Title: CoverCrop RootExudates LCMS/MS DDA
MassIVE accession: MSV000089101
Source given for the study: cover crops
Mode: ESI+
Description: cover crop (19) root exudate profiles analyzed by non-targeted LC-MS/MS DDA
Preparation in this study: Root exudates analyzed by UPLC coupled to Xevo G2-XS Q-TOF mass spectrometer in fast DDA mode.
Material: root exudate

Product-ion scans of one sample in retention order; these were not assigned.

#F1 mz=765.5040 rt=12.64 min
mz	765.5066	709.9942	117.1008	501.3333	598.3323	723.3854	252.1250	196.8731	429.2722	678.4440
Rel. Int.	999	91	56	53	49	40	34	32	31	30

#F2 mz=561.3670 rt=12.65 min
mz	223.1574	489.0925	195.1430	341.2676	436.3235	164.9171	469.4474	147.1163	222.1399	157.1208
Rel. Int.	999	791	697	697	584	490	471	433	433	415

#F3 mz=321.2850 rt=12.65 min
mz	281.0508	95.0864	121.1030	97.1061	93.0699	265.0177	265.0288	149.1388	83.0859	123.1164
Rel. Int.	999	544	229	195	160	153	149	143	136	133

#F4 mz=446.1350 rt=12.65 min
mz	207.0381	147.0660	341.0151	148.0742	342.0248	343.0125	406.3294	194.0984	254.2382	334.1662
Rel. Int.	999	996	985	918	610	470	436	414	414	369

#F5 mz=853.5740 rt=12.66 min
mz	853.5854	682.5271	744.0917	805.4216	472.9074	508.7688	397.2674	579.5265	824.5693	837.5930
Rel. Int.	999	115	110	104	90	83	63	63	61	56

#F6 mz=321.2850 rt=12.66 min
mz	281.0521	95.0880	81.0699	93.0730	121.1012	265.0229	109.1047	83.0867	109.0978	97.0983
Rel. Int.	999	938	510	498	473	455	397	374	315	234

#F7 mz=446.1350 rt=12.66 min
mz	343.0231	406.2976	207.0345	342.0210	341.0155	147.0659	341.0298	221.0936	365.2305	313.0735
Rel. Int.	999	819	617	564	387	351	341	282	149	144

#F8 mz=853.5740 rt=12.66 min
mz	853.5711	477.3576	561.5914	811.5928	682.2452	533.3849	737.4105	813.0453	837.5609	839.5685
Rel. Int.	999	274	268	230	159	148	115	115	115	109

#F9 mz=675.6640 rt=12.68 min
mz	338.3415	339.3471	321.3154	303.3054
Rel. Int.	999	158	139	66

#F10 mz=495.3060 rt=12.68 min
mz	383.2058	384.2090	271.0818	253.0800
Rel. Int.	999	196	183	45

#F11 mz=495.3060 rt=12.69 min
mz	383.2036	384.2106	271.0786	323.1825
Rel. Int.	999	177	146	31

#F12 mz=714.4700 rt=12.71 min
mz	430.2729	697.5113	171.0563	575.4763	503.3738	671.9655	698.7148	157.0994	246.1446	291.2239
Rel. Int.	999	999	915	888	832	832	777	666	666	666

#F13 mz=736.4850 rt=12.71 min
mz	736.4912	720.4485	676.4518	536.3250	718.3885	397.7585	518.2925	619.2374	696.1802	605.7283
Rel. Int.	999	10	8	8	7	7	7	7	7	6

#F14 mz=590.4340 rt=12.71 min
mz	590.4287	506.2151	425.3066	442.8023	549.4128	277.1805	273.1445	295.1028	336.2237	101.0583
Rel. Int.	999	144	134	134	119	104	99	99	94	89

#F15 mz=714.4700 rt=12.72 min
mz	215.1769	635.8652	584.6759	545.3317	223.0688	679.4800	568.3827	532.2614	690.2349	534.4114
Rel. Int.	999	602	578	385	373	349	337	313	313	301

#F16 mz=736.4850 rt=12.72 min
mz	736.4924	233.1793	449.2715	427.8398	729.4719	575.3928	609.2308	175.1351	534.7632	679.4485
Rel. Int.	999	26	15	11	11	10	10	9	9	8

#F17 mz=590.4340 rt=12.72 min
mz	297.1352	399.7145	349.3108	416.2730	387.2593	258.0365	550.3373	277.1458	154.1247	407.0895
Rel. Int.	999	587	463	350	298	257	257	247	237	237

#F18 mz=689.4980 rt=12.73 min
mz	661.4185	389.2525	285.1531	503.2936	157.1020	237.0431	331.8546	117.0943	186.1149	131.0764
Rel. Int.	999	666	407	382	345	345	345	321	321	284

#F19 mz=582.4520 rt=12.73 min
mz	152.1084	252.1909	252.2019	196.8785	124.1115	529.4056	564.4579	554.3140	501.1768	392.3083
Rel. Int.	999	485	338	264	212	196	176	172	156	136

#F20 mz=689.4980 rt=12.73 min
mz	636.5355	640.8246	382.2230	157.0989	375.0561	227.0088	677.4029	115.0826	301.0776	387.2475
Rel. Int.	999	557	540	442	442	426	426	409	393	393

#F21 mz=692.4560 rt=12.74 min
mz	692.4652	664.9750	578.7391	438.1136	247.0704	180.1402	217.0475	506.3174	577.5153	175.1343
Rel. Int.	999	38	30	19	18	14	14	14	14	13

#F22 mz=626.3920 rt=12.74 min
mz	115.0785	604.4291	156.0457	317.2386	521.3583	355.0752	526.9420	545.7871	567.8398	159.1318
Rel. Int.	999	982	655	482	482	431	431	431	431	413

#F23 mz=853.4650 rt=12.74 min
mz	853.4615	768.2676	582.0211	387.0611	492.9826	248.9407	625.8116	540.9546	673.1554	736.4790
Rel. Int.	999	135	69	66	64	59	59	54	54	52

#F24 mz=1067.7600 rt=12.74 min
mz	1067.7451	291.1567	871.9093	103.0789	956.7146	435.2132	825.5627	64.9744	896.5317
Rel. Int.	999	31	30	27	22	20	20	19	19

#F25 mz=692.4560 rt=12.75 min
mz	390.2201	595.4606	415.2719	454.3524	619.4142	551.5159	610.9550	421.1051	540.5123	175.1392
Rel. Int.	999	618	591	513	473	408	381	368	368	342

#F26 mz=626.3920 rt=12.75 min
mz	565.3579	233.1708	251.1852	251.1930	371.2418	341.0833	347.2428	532.1626	175.1387	405.9984
Rel. Int.	999	866	864	851	666	644	621	577	563	533

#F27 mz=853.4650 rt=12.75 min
mz	853.4625	727.0323	115.1319	808.8092	277.0385	427.3781	796.5391	634.7013	710.3287	728.3066
Rel. Int.	999	109	90	72	66	55	47	45	43	43

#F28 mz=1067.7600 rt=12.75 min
mz	1067.7451	739.3521	933.8784	774.9988	896.5532	846.5466	853.5190	885.8608	783.9929	643.1493
Rel. Int.	999	40	32	25	25	24	24	22	21	16

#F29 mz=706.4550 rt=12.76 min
mz	659.9394	670.4391	595.5032	71.0897	517.3632	561.2454	671.4558	401.2561	588.4180	264.2357
Rel. Int.	999	749	606	553	517	500	464	446	446	410

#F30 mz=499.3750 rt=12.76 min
mz	366.8127	128.9588	263.2389	283.2083	338.1183	340.7312	136.0309	459.2750	111.0778	411.2157
Rel. Int.	999	764	705	705	705	705	588	588	558	558

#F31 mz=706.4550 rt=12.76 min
mz	661.4114	359.0794	606.3861	666.4786	538.5530	533.3864	670.4538	168.1057	174.1231	441.1985
Rel. Int.	999	890	890	563	545	527	454	436	436	436

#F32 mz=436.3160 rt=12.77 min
mz	149.0252	167.0370	239.1507	150.0260	173.0428	167.0278	121.0327	313.1713	395.1006	395.3067
Rel. Int.	999	112	107	95	90	74	72	70	69	66

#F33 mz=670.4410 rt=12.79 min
mz	175.1308	628.8152	393.3072	289.9458	352.9495	565.3933	107.9677	261.2265	414.1781	308.1747
Rel. Int.	999	500	471	428	400	400	357	357	328	300

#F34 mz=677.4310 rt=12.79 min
mz	677.4371	318.0621	439.1801	482.9496	175.1379	381.0526	491.3374	447.4327	393.2442	74.0955
Rel. Int.	999	162	79	68	63	54	54	52	47	45

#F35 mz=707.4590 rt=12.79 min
mz	561.7429	249.8946	346.1603	652.4326	411.0680	678.9451	631.8506	263.2024	448.1988	261.1041
Rel. Int.	999	658	634	634	609	609	585	512	512	488

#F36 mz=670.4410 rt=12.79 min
mz	561.3499	175.1312	175.1411	159.1490	420.8491	658.3679	630.3874	642.4242	602.6489
Rel. Int.	999	802	607	553	513	513	446	392	378

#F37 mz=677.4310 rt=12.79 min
mz	677.4308	401.3459	355.9363	371.2171	305.1365	640.9113	392.1276	637.3414	458.2444	509.2629
Rel. Int.	999	108	91	62	56	56	54	52	50	50

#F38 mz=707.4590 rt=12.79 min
mz	707.4639	431.1680	483.3064	423.2186	295.1942	671.4645	261.0971	608.5179	615.4006	519.3458
Rel. Int.	999	87	85	68	66	47	45	40	36	33

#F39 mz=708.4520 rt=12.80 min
mz	708.4614	259.1493	303.2014	439.9312	89.0619	369.2784	360.1730	117.0927	664.2507	264.1672
Rel. Int.	999	33	17	17	16	15	15	14	14	13

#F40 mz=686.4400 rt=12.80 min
mz	686.4501	428.2560	374.2166	531.3056	639.3553	349.2477	419.4013	512.1998	391.1473	556.4350
Rel. Int.	999	24	18	18	16	14	13	13	13	12

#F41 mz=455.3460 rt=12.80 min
mz	414.2701	415.2732	302.1375	301.1455	415.2920	413.2736	302.1543	301.1295	414.3015	394.2184
Rel. Int.	999	240	123	103	89	87	67	63	59	54

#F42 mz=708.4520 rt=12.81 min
mz	708.4615	624.7130	540.4162	663.4628	672.4833	306.1093	537.5118	431.2135	311.0872	570.7345
Rel. Int.	999	18	16	15	13	11	11	11	10	10

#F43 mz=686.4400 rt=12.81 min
mz	686.4502	204.1615	496.4726	291.2321	565.0999	460.2694	249.1574	344.9148	285.2850	468.7306
Rel. Int.	999	26	22	18	17	16	12	11	9	9

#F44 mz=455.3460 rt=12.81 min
mz	414.2658	414.2987	302.1442	415.3037	415.2692	301.1464	413.2696	303.1458	327.0990	216.1432
Rel. Int.	999	397	302	295	252	190	189	149	132	90

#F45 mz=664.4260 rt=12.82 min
mz	496.2670	101.0603	316.7949	175.1353	414.3600	354.7697	157.1253	407.1364	623.4052	233.1773
Rel. Int.	999	890	656	583	500	484	437	421	421	406

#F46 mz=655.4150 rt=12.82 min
mz	615.2974	321.2486	188.1095	345.2742	117.0898	175.1293	337.9880	592.9911	180.0624	249.1433
Rel. Int.	999	491	475	475	426	426	393	377	344	344

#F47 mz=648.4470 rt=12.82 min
mz	117.0955	204.1581	176.1428	390.2240	620.4385	296.7674	292.2237	253.0521	606.4522	608.3951
Rel. Int.	999	753	507	507	507	461	399	354	354	354

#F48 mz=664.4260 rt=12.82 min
mz	117.0903	59.0514	384.9731	539.2723	431.2309	506.8473	175.1466	498.3590	241.9283	407.9288
Rel. Int.	999	620	352	324	315	315	305	287	278	278

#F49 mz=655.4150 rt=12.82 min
mz	266.1914	452.1748	597.3600	304.0999	407.2971	556.3277	387.2100	171.0624	274.1189	279.0924
Rel. Int.	999	937	812	781	687	687	656	624	624	624

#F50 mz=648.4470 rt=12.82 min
mz	250.9175	117.0903	101.0658	198.1954	454.2885	590.2883	233.0739	237.1381	379.0405	393.1947
Rel. Int.	999	703	365	365	279	250	230	230	230	230

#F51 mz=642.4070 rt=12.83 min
mz	596.3650	227.1318	632.4416	138.0567	331.0580	365.2621	159.1113	434.7072	560.1210	314.2741
Rel. Int.	999	695	695	673	673	673	651	630	565	521

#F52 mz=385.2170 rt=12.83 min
mz	273.1195	161.0029	274.1291	340.1463	102.0113	102.0221	368.3315	271.2022	151.0608	273.1433
Rel. Int.	999	781	455	416	196	147	140	129	101	98

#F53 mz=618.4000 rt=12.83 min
mz	144.0816	389.2649	378.1552	434.2435	318.1051	254.1414	290.9935	399.2799	449.2314	578.3056
Rel. Int.	999	434	320	273	236	226	226	217	217	198

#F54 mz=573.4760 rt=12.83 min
mz	236.1628	237.1624	237.1743	279.1616	237.1532
Rel. Int.	999	105	89	43	31

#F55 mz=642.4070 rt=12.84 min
mz	384.9750	255.9485	172.0373	637.3543	133.0840	460.0351	583.7917	328.1505	640.2968	611.3962
Rel. Int.	999	739	714	506	467	428	415	389	376	350

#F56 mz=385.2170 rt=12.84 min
mz	273.1216	160.9963	102.0115	273.1391	273.1039	181.1217	385.2226	200.1432	161.0101	100.0466
Rel. Int.	999	991	317	232	194	180	161	156	147	133

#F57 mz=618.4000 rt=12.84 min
mz	618.4073	87.0466	133.0923	166.0883	519.2789	144.0798	408.2060	175.1341	225.1093	601.3153
Rel. Int.	999	58	49	46	33	32	32	30	30	28

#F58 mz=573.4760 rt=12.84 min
mz	236.1631	515.2629	369.2673	237.1648	573.4694	237.1501	322.1755	427.1971	315.1592	375.2438
Rel. Int.	999	292	139	128	111	84	78	75	70	67

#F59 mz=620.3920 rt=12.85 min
mz	320.0949	102.0620	288.1039	398.8588	269.0987	522.3775
Rel. Int.	999	886	829	584	528	433

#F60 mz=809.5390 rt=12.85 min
mz	809.5408	525.3067	115.0712	390.2537	432.9763	726.8790	634.0018	428.2878	570.2253	609.9506
Rel. Int.	999	47	33	29	29	20	19	18	18	18

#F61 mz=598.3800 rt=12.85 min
mz	305.2051	509.3526	311.0869	531.2371	533.3486	341.8557	390.2457	177.1472	323.1182	74.0995
Rel. Int.	999	804	707	658	658	633	609	585	560	511

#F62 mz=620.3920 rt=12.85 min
mz	498.4951	583.0036	399.1136	486.2040
Rel. Int.	999	708	599	563

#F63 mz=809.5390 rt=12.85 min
mz	809.5399	791.5679	767.5651	225.1127	709.8993	569.0473	689.5361	780.9657	768.9827	661.7801
Rel. Int.	999	110	56	33	32	31	30	29	23	22

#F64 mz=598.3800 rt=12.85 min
mz	513.3979	286.1700	590.3185	434.8147	596.1287	143.9906	372.2346	577.3710	509.3520	556.3679
Rel. Int.	999	681	613	590	590	567	522	522	454	454

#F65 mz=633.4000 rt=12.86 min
mz	274.1203	230.1707	602.3398	133.0848	607.3394	105.0735	472.5290	551.9646	485.1360	371.9911
Rel. Int.	999	824	824	774	724	675	675	675	600	575

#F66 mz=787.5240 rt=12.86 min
mz	787.5275	656.9795	108.0568	615.4360	373.2137	658.8486	592.8450	562.2188	310.8575	607.2059
Rel. Int.	999	41	32	32	24	24	21	21	19	18

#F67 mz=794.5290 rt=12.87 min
mz	794.5341	281.0468	708.4142	771.8210	562.3449	659.2136	779.4056	245.0628	502.9352	703.3548
Rel. Int.	999	53	53	35	30	29	29	26	26	25

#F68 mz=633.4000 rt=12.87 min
mz	508.3807	553.2252	376.2938	395.2543	593.3907	329.0143	588.5802	150.1056	267.1269	354.9937
Rel. Int.	999	809	603	571	571	508	491	476	428	412

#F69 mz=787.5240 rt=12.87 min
mz	156.8883	386.1802	652.0137	203.1405	661.0648	759.5154	278.1592	579.6515	591.2668	214.1892
Rel. Int.	999	822	705	646	646	617	588	588	588	558

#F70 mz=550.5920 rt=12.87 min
mz	521.3721	123.1242	469.1252	343.2332	518.4387	191.1058	336.2285	213.1246	421.2819	507.3122
Rel. Int.	999	353	311	302	294	244	218	210	210	210

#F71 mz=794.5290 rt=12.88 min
mz	794.5209	367.3171	763.4907	383.1216	765.5328	551.0704	496.3647	236.1810	578.4674	243.1652
Rel. Int.	999	55	48	44	40	35	34	30	29	27

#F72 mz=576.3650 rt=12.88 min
mz	422.6965	383.2287	442.9405	256.0685	448.3287	518.3469	533.9233	226.1706
Rel. Int.	999	787	666	621	621	575	560	484

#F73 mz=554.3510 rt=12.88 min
mz	343.2289	117.0916	515.2578	274.2303	353.1601	514.2873	509.1480	350.1520	174.0303	258.9171
Rel. Int.	999	536	422	381	350	319	309	299	288	288

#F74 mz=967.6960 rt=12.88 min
mz	967.6934	953.0413	816.5530	576.3818	926.9882	683.3962	196.8659	676.4553	773.4272	784.6333
Rel. Int.	999	26	21	20	19	15	12	11	11	10

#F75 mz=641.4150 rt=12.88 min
mz	641.4233	149.0298	456.8900	463.9600	523.1118	133.0902	209.1134	415.2638	222.1473	541.2628
Rel. Int.	999	114	79	66	66	63	60	54	52	52

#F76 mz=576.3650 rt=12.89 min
mz	233.1807	181.0553	566.3041	347.3248	497.5578
Rel. Int.	999	803	803	686	607

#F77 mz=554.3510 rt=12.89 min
mz	133.0890	328.2093	383.2622	263.2444	417.1781	473.8010	311.1231	215.1179	397.1341	474.0679
Rel. Int.	999	971	916	638	638	638	583	555	555	555

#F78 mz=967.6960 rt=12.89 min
mz	967.6892	500.7566	665.9171	768.7203	670.6155	760.2943	639.5892	603.5605	712.4516	894.5339
Rel. Int.	999	20	19	17	14	14	13	12	12	12

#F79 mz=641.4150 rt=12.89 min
mz	101.0679	598.3840	341.1807	601.4539	471.4355	352.1597	202.0482	243.0870	363.2537	396.0366
Rel. Int.	999	440	428	416	404	392	357	357	333	333

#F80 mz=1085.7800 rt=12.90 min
mz	728.9946	848.2175	911.0204	698.7770	874.5456	980.7775	559.1016	598.3784	1069.5098	1073.9080
Rel. Int.	999	768	743	589	564	512	487	487	461	461

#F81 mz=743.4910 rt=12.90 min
mz	195.0062	233.1842	584.1414	297.0887	480.8911	117.1013	319.2296	698.2513	737.9346	117.0528
Rel. Int.	999	958	693	653	510	489	489	489	489	428

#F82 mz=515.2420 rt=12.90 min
mz	151.1069	361.2577	363.1677	457.1552	133.0851	165.9241	363.1956	231.1290	505.4981	166.1354
Rel. Int.	999	789	648	578	526	491	491	438	438	421

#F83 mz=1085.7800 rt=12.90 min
mz	672.9995	917.5580	670.9872	909.7043	571.2964	995.5039	1019.3157	675.3361	780.2580	844.6358
Rel. Int.	999	999	940	881	734	705	676	587	587	587

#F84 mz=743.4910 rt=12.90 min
mz	195.0036	702.9426	280.1815	515.2690	540.2115	637.4815	703.4526	704.8879	287.2575	656.4073
Rel. Int.	999	563	528	459	425	391	356	344	264	253

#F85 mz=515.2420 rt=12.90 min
mz	357.1477	246.0422	237.1126	474.3879	363.1721	276.2027	470.3046	483.0646	309.1282	156.1393
Rel. Int.	999	967	935	935	870	806	773	741	677	645

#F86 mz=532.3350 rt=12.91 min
mz	316.1127	80.0602	262.1075	321.2464	484.2985	515.3959	124.0811	196.1713	313.1322	493.8513
Rel. Int.	999	847	694	677	525	440	423	406	406	406

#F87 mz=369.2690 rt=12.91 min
mz	207.1107	137.1348	223.0770	140.0387	198.8645	356.1845	193.1196	235.1376	361.0936	281.1691
Rel. Int.	999	844	603	568	482	482	431	431	431	413

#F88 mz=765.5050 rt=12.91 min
mz	765.5154	569.3103	723.3908	648.2711	403.0702	201.1510	244.1615	596.3235	240.1239	479.2043
Rel. Int.	999	15	13	11	10	9	9	9	8	8

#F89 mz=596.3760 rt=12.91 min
mz	482.8297	580.3687	551.3177	498.4352	579.5603	585.4006	528.2648	326.1728	410.2742	283.2652
Rel. Int.	999	623	480	454	402	402	389	350	350	337

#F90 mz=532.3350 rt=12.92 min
mz	102.0720	484.2957	342.1249	185.1214	196.1670	285.1788	250.1774	267.0295	469.2149	227.0950
Rel. Int.	999	604	530	493	444	444	431	395	395	357

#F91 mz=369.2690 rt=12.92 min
mz	237.1523	235.1386	288.2362	353.2232	328.0894	275.0787	93.0322	211.1009	81.0708	207.1097
Rel. Int.	999	899	819	819	799	719	599	560	540	540

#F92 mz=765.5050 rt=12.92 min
mz	211.1846	588.4431	283.7064	554.8740	679.6730	325.3998	414.0955	625.0500	234.1776	564.1588
Rel. Int.	999	417	367	354	341	329	329	316	304	304

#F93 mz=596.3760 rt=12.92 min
mz	152.1149	352.2427	466.1377	262.1010	367.0414	165.0789	382.0783	561.3256	480.3596	343.0155
Rel. Int.	999	571	519	506	428	402	364	350	337	324

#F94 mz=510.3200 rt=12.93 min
mz	254.1595	396.2239	308.3054	162.9974	307.1570	450.2068	248.1819	321.0795	207.0646	283.1744
Rel. Int.	999	916	860	805	749	749	694	694	666	666

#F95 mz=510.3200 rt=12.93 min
mz	249.0549	378.2025	171.1065	177.1118	232.8161	283.1756	335.7678	133.0874	175.1427	284.1830
Rel. Int.	999	866	832	733	699	699	666	633	599	599

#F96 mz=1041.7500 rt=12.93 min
mz	1041.7368	777.1878	670.4484	533.1481	321.0516	101.0939	790.9805	832.4153	773.9393	721.4974
Rel. Int.	999	153	150	101	88	57	57	57	49	47

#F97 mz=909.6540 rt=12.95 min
mz	909.6471	357.2069	789.4462	820.4904	826.0748	504.7137	622.2953	843.0422	522.9548	186.1500
Rel. Int.	999	22	21	16	15	14	12	10	9	8

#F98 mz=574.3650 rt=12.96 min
mz	330.9893	359.2131	236.1630	350.6645	311.2152	291.1533	319.2205	335.2051	510.7035	475.4502
Rel. Int.	999	578	526	526	438	420	420	420	420	403

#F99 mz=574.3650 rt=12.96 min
mz	518.3114	287.1254	482.2661	326.7293	477.2758	237.0056	448.9915	80.9503	441.2257	466.9575
Rel. Int.	999	894	683	657	631	605	605	578	578	578

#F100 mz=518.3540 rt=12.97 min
mz	417.2579	361.1918	473.3243	361.2047	473.3383	474.3245	362.2031	419.2684	418.2764	359.0792
Rel. Int.	999	385	368	359	119	117	98	94	89	86
